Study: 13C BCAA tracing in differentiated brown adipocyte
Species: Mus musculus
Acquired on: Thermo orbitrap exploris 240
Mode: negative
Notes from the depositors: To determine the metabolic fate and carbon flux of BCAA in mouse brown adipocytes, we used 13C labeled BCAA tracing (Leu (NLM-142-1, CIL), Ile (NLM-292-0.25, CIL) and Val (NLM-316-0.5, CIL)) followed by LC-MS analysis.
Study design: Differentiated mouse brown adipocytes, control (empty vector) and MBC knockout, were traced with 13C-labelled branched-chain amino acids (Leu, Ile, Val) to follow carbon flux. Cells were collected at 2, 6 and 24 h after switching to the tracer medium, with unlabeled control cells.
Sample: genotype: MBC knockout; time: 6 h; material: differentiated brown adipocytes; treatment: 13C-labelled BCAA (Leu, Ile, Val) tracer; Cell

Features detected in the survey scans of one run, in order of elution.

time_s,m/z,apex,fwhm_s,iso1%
459,330.8420,1.0e5,3,-
459,203.0741,9.2e4,4,-
459,230.9816,8.5e4,3,-
459,338.8542,7.2e4,3,-
459,352.8320,6.8e4,3,-
460,726.0240,2.3e5,4,-
460,101.0518,2.2e5,5,-
460,127.0312,1.9e5,6,-
460,143.0350,1.8e5,6,-
460,178.9632,1.3e5,5,-
460,300.0397,9.5e4,3,-
461,88.9880,8.7e5,8,-
461,251.9586,7.3e5,4,-
461,145.0417,7.0e5,4,-
461,189.0316,5.8e5,4,-
461,270.9255,4.3e5,3,-
461,252.9426,3.7e5,4,-
461,628.0565,3.2e5,3,16
461,326.9252,2.1e5,3,-
461,290.9559,2.0e5,3,-
461,496.0740,1.3e5,6,21
461,748.0060,1.0e5,3,-
461,193.0450,8.3e4,5,-
461,270.9318,5.5e5,4,-
461,261.0018,4.9e5,4,-
461,305.0281,3.6e5,4,-
461,338.9882,3.5e5,3,-
461,352.0452,2.9e5,3,-
461,153.9911,2.6e5,6,-
461,400.9709,2.5e5,3,-
461,402.9865,2.3e5,2,-
461,253.0096,2.3e5,7,-
461,326.0050,2.2e5,3,-
461,303.0124,1.5e5,4,-
461,258.9861,1.2e5,3,-
461,326.9890,9.7e4,3,-
461,348.9086,9.5e4,3,-
461,306.9627,6.9e4,3,-
461,231.9684,6.8e4,4,-
461,518.0696,6.3e4,3,-
